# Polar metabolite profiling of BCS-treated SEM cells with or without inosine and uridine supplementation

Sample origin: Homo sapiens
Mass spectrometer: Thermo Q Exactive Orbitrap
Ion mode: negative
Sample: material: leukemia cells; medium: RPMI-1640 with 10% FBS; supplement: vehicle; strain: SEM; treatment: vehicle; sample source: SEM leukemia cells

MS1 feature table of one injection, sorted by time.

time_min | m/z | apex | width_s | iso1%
13.65 | 479.049 | 2.9e4 | 11 | -
13.65 | 236.912 | 2.8e4 | 30 | -
13.65 | 572.001 | 2.8e4 | 8 | -
13.65 | 231.051 | 2.7e4 | 19 | -
13.65 | 117.930 | 2.5e4 | 10 | -
13.65 | 398.956 | 2.5e4 | 16 | -
13.65 | 314.887 | 2.2e4 | 6 | -
13.67 | 128.037 | 9.3e5 | 20 | -
13.67 | 124.005 | 2.6e4 | 31 | -
13.67 | 153.993 | 2.6e4 | 23 | -
13.67 | 134.917 | 2.2e4 | 24 | -
13.69 | 370.042 | 3.7e4 | 18 | -
13.69 | 116.008 | 3.1e4 | 21 | -
13.69 | 90.971 | 2.1e4 | 8 | -
13.69 | 185.970 | 1.9e4 | 6 | -
13.71 | 285.025 | 2.5e5 | 18 | -
13.71 | 333.046 | 1.9e5 | 36 | 13
13.71 | 237.004 | 2.5e4 | 33 | -
13.71 | 88.040 | 2.4e4 | 45 | -
13.71 | 537.054 | 2.1e4 | 23 | -
13.73 | 317.015 | 1.1e5 | 19 | -
13.73 | 125.902 | 2.9e4 | 36 | -
13.73 | 241.218 | 2.4e4 | 31 | -
13.73 | 166.052 | 1.9e4 | 10 | -
13.75 | 369.008 | 5.2e4 | 18 | -
13.75 | 140.984 | 3.4e4 | 28 | -
13.75 | 365.994 | 3.0e4 | 14 | -
13.75 | 329.015 | 2.9e4 | 32 | -
13.75 | 182.994 | 2.7e4 | 44 | -
13.75 | 247.046 | 1.9e4 | 12 | -
13.77 | 319.013 | 4.9e4 | 25 | -
13.77 | 395.000 | 3.2e4 | 10 | -
13.77 | 335.008 | 2.8e4 | 10 | -
13.77 | 135.047 | 2.6e4 | 24 | -
13.77 | 179.036 | 2.5e4 | 20 | -
13.77 | 411.964 | 2.5e4 | 8 | -
13.77 | 213.187 | 1.9e4 | 11 | -
13.79 | 271.009 | 1.0e5 | 25 | -
13.79 | 286.028 | 3.6e4 | 12 | -
13.79 | 136.864 | 3.2e4 | 30 | -
